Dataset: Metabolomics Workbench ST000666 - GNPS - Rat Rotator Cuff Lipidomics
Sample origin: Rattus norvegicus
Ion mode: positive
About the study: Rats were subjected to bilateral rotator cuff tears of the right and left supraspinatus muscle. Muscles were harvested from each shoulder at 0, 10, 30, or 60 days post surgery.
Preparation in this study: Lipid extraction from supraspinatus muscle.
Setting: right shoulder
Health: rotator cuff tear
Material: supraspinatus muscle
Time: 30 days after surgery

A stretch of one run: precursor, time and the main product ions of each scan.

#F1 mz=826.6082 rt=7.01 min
m/z:826.612; abundance:100 | m/z:655.557; abundance:58 | m/z:627.535; abundance:41 | m/z:796.585; abundance:41 | m/z:768.556; abundance:37 | m/z:654.554; abundance:9 | m/z:184.073; abundance:6 | m/z:653.552; abundance:5
m/z:341.306; abundance:3 | m/z:790.542; abundance:2 | m/z:766.521; abundance:1

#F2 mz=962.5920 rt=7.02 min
m/z:848.614; abundance:100 | m/z:627.534; abundance:24 | m/z:768.557; abundance:24 | m/z:962.589; abundance:24 | m/z:826.614; abundance:21 | m/z:184.073; abundance:9 | m/z:790.613; abundance:5 | m/z:195.035; abundance:5
m/z:789.493; abundance:3

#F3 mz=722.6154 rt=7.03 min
m/z:720.591; abundance:100 | m/z:184.074; abundance:54 | m/z:185.076; abundance:5

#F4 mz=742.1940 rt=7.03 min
m/z:722.597; abundance:100 | m/z:720.587; abundance:74 | m/z:184.073; abundance:20 | m/z:185.077; abundance:5 | m/z:721.591; abundance:4 | m/z:186.079; abundance:3

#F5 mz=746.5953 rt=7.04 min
m/z:746.593; abundance:100 | m/z:605.542; abundance:43 | m/z:184.074; abundance:18 | m/z:604.538; abundance:8 | m/z:603.534; abundance:4 | m/z:185.076; abundance:2 | m/z:722.593; abundance:2 | m/z:720.591; abundance:1
m/z:744.240; abundance:1

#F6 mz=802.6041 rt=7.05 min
m/z:744.588; abundance:100 | m/z:653.551; abundance:83 | m/z:794.582; abundance:28 | m/z:603.535; abundance:25 | m/z:184.073; abundance:20

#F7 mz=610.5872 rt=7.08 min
m/z:610.587; abundance:100 | m/z:264.270; abundance:65 | m/z:534.524; abundance:49 | m/z:59.064; abundance:28 | m/z:282.281; abundance:9 | m/z:252.269; abundance:6 | m/z:552.534; abundance:6 | m/z:516.513; abundance:5
m/z:575.494; abundance:4 | m/z:338.277; abundance:2 | m/z:312.262; abundance:2 | m/z:504.515; abundance:2 | m/z:608.663; abundance:1

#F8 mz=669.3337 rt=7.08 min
m/z:610.585; abundance:100 | m/z:653.552; abundance:59 | m/z:534.525; abundance:26 | m/z:669.336; abundance:19 | m/z:632.519; abundance:18 | m/z:311.259; abundance:16 | m/z:615.497; abundance:13 | m/z:264.273; abundance:8
m/z:597.476; abundance:6 | m/z:338.279; abundance:5 | m/z:552.542; abundance:5 | m/z:516.514; abundance:5 | m/z:287.233; abundance:4 | m/z:361.283; abundance:4 | m/z:575.490; abundance:3 | m/z:575.462; abundance:3
m/z:269.232; abundance:3 | m/z:632.599; abundance:2

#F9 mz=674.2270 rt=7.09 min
m/z:610.589; abundance:100 | m/z:653.550; abundance:79 | m/z:616.182; abundance:75 | m/z:669.332; abundance:35 | m/z:311.257; abundance:20 | m/z:632.519; abundance:20 | m/z:615.497; abundance:20 | m/z:674.236; abundance:19
m/z:534.527; abundance:16 | m/z:632.165; abundance:12 | m/z:264.272; abundance:12 | m/z:614.178; abundance:12 | m/z:575.486; abundance:9 | m/z:534.549; abundance:6 | m/z:361.275; abundance:5 | m/z:516.513; abundance:5
m/z:653.604; abundance:5 | m/z:552.526; abundance:4 | m/z:313.264; abundance:4 | m/z:267.275; abundance:3 | m/z:632.550; abundance:3 | m/z:295.298; abundance:3

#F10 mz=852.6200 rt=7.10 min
m/z:818.607; abundance:100 | m/z:184.073; abundance:18 | m/z:852.629; abundance:18 | m/z:794.603; abundance:17 | m/z:760.584; abundance:12 | m/z:744.593; abundance:7 | m/z:603.536; abundance:5 | m/z:653.547; abundance:3

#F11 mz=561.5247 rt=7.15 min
m/z:561.522; abundance:100 | m/z:508.285; abundance:53 | m/z:264.268; abundance:41 | m/z:516.519; abundance:23 | m/z:307.299; abundance:9 | m/z:305.290; abundance:8 | m/z:279.269; abundance:7 | m/z:247.242; abundance:5
m/z:135.113; abundance:5 | m/z:287.271; abundance:5 | m/z:217.195; abundance:2 | m/z:109.103; abundance:2 | m/z:149.131; abundance:2 | m/z:69.039; abundance:2 | m/z:147.118; abundance:2 | m/z:543.517; abundance:2
m/z:239.239; abundance:2 | m/z:97.103; abundance:2 | m/z:179.178; abundance:2 | m/z:93.070; abundance:1 | m/z:81.075; abundance:1 | m/z:95.086; abundance:1

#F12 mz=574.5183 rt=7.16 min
m/z:574.510; abundance:100 | m/z:561.524; abundance:51 | m/z:508.282; abundance:10 | m/z:561.560; abundance:10 | m/z:264.270; abundance:8 | m/z:516.518; abundance:4 | m/z:311.258; abundance:3 | m/z:516.546; abundance:2
m/z:517.461; abundance:2 | m/z:305.282; abundance:2 | m/z:263.242; abundance:2 | m/z:508.310; abundance:2 | m/z:161.128; abundance:1 | m/z:307.305; abundance:1 | m/z:508.249; abundance:1 | m/z:279.268; abundance:1
m/z:175.150; abundance:1 | m/z:219.213; abundance:1

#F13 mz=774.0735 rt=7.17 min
m/z:759.638; abundance:100 | m/z:184.074; abundance:89 | m/z:618.556; abundance:6 | m/z:759.566; abundance:6 | m/z:741.636; abundance:3

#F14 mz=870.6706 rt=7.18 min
m/z:812.616; abundance:100 | m/z:814.623; abundance:45 | m/z:870.668; abundance:18 | m/z:184.073; abundance:17 | m/z:814.506; abundance:13 | m/z:813.615; abundance:3

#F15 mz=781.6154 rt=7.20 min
m/z:781.610; abundance:100 | m/z:385.275; abundance:58 | m/z:776.557; abundance:45 | m/z:392.294; abundance:24 | m/z:640.572; abundance:18 | m/z:722.548; abundance:12 | m/z:635.542; abundance:9 | m/z:598.554; abundance:8
m/z:294.316; abundance:5 | m/z:307.302; abundance:3 | m/z:612.543; abundance:2 | m/z:184.073; abundance:2 | m/z:639.570; abundance:2 | m/z:390.307; abundance:2 | m/z:758.552; abundance:2 | m/z:389.299; abundance:1
m/z:391.310; abundance:1 | m/z:508.280; abundance:1 | m/z:466.325; abundance:1

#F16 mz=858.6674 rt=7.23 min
m/z:800.616; abundance:100 | m/z:858.669; abundance:32 | m/z:850.630; abundance:27 | m/z:184.073; abundance:14 | m/z:838.635; abundance:12 | m/z:790.504; abundance:8

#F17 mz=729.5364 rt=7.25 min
m/z:339.290; abundance:100 | m/z:390.277; abundance:49 | m/z:337.275; abundance:42 | m/z:340.293; abundance:33 | m/z:588.542; abundance:26 | m/z:391.280; abundance:25 | m/z:587.541; abundance:24 | m/z:392.293; abundance:18
m/z:338.277; abundance:17 | m/z:365.305; abundance:9 | m/z:393.297; abundance:8 | m/z:462.300; abundance:5 | m/z:579.537; abundance:5 | m/z:364.261; abundance:5 | m/z:711.553; abundance:4 | m/z:366.308; abundance:4
m/z:292.303; abundance:3 | m/z:710.549; abundance:3 | m/z:305.286; abundance:2 | m/z:464.309; abundance:2 | m/z:463.302; abundance:2 | m/z:308.297; abundance:2

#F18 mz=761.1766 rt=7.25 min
m/z:729.563; abundance:100 | m/z:728.558; abundance:47 | m/z:184.073; abundance:45 | m/z:339.289; abundance:25 | m/z:340.294; abundance:20 | m/z:588.545; abundance:15 | m/z:337.274; abundance:13 | m/z:390.277; abundance:12
m/z:338.277; abundance:10 | m/z:391.281; abundance:9 | m/z:392.293; abundance:5 | m/z:587.537; abundance:5 | m/z:393.296; abundance:4 | m/z:366.308; abundance:3 | m/z:185.076; abundance:3 | m/z:710.548; abundance:2

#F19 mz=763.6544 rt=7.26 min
m/z:184.074; abundance:100 | m/z:185.076; abundance:19 | m/z:761.190; abundance:8

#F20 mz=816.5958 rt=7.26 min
m/z:785.638; abundance:100 | m/z:184.074; abundance:23 | m/z:772.624; abundance:10 | m/z:758.574; abundance:9 | m/z:726.516; abundance:9 | m/z:602.520; abundance:5 | m/z:763.604; abundance:4 | m/z:580.540; abundance:3

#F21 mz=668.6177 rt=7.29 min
m/z:668.616; abundance:100 | m/z:639.498; abundance:33 | m/z:599.503; abundance:31 | m/z:617.510; abundance:25 | m/z:634.536; abundance:22 | m/z:337.275; abundance:20 | m/z:311.293; abundance:13 | m/z:283.263; abundance:13
m/z:339.288; abundance:6 | m/z:335.258; abundance:4 | m/z:639.576; abundance:4 | m/z:611.536; abundance:2 | m/z:639.443; abundance:2 | m/z:263.235; abundance:1 | m/z:579.527; abundance:1 | m/z:579.539; abundance:1
m/z:311.265; abundance:1 | m/z:283.234; abundance:1 | m/z:525.465; abundance:1 | m/z:335.275; abundance:1 | m/z:261.221; abundance:1

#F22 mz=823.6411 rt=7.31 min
m/z:811.668; abundance:100 | m/z:184.074; abundance:74 | m/z:823.641; abundance:37 | m/z:752.533; abundance:8 | m/z:628.535; abundance:5 | m/z:793.657; abundance:5 | m/z:811.571; abundance:4 | m/z:765.609; abundance:3
m/z:606.555; abundance:3

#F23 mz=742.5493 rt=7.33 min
m/z:579.534; abundance:100 | m/z:720.553; abundance:36 | m/z:601.517; abundance:4

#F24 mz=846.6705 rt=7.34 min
m/z:788.615; abundance:100 | m/z:846.669; abundance:22 | m/z:184.074; abundance:11 | m/z:780.582; abundance:3

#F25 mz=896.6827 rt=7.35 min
m/z:788.616; abundance:100 | m/z:838.630; abundance:58 | m/z:184.073; abundance:18 | m/z:896.685; abundance:13 | m/z:846.668; abundance:10

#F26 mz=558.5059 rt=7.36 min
m/z:523.469; abundance:100 | m/z:285.243; abundance:72 | m/z:313.274; abundance:71 | m/z:523.442; abundance:18 | m/z:313.236; abundance:6 | m/z:541.492; abundance:4 | m/z:285.267; abundance:2

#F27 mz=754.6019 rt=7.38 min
m/z:613.555; abundance:100 | m/z:716.557; abundance:40 | m/z:339.290; abundance:13 | m/z:391.321; abundance:7 | m/z:362.278; abundance:7 | m/z:363.285; abundance:7 | m/z:378.278; abundance:6 | m/z:365.306; abundance:5
m/z:393.296; abundance:5 | m/z:655.566; abundance:4 | m/z:392.292; abundance:4 | m/z:361.274; abundance:4 | m/z:364.264; abundance:4 | m/z:575.538; abundance:3 | m/z:390.278; abundance:3 | m/z:690.538; abundance:3
m/z:624.607; abundance:3 | m/z:394.298; abundance:3 | m/z:337.276; abundance:2

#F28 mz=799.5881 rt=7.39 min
m/z:655.566; abundance:100 | m/z:796.591; abundance:57 | m/z:658.577; abundance:10 | m/z:184.074; abundance:6 | m/z:656.568; abundance:2

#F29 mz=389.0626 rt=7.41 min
m/z:195.036; abundance:100 | m/z:371.054; abundance:23 | m/z:116.968; abundance:11 | m/z:389.066; abundance:4 | m/z:329.007; abundance:3

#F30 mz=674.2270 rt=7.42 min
m/z:548.539; abundance:100 | m/z:264.268; abundance:76 | m/z:616.178; abundance:40 | m/z:587.503; abundance:28 | m/z:622.538; abundance:18 | m/z:337.273; abundance:15 | m/z:566.545; abundance:13 | m/z:325.274; abundance:12
m/z:518.532; abundance:11 | m/z:530.532; abundance:10 | m/z:252.268; abundance:9 | m/z:605.520; abundance:9 | m/z:282.279; abundance:8 | m/z:674.233; abundance:5 | m/z:339.294; abundance:4 | m/z:530.559; abundance:4
m/z:299.257; abundance:3 | m/z:587.543; abundance:3 | m/z:614.161; abundance:3 | m/z:614.190; abundance:2 | m/z:251.243; abundance:2
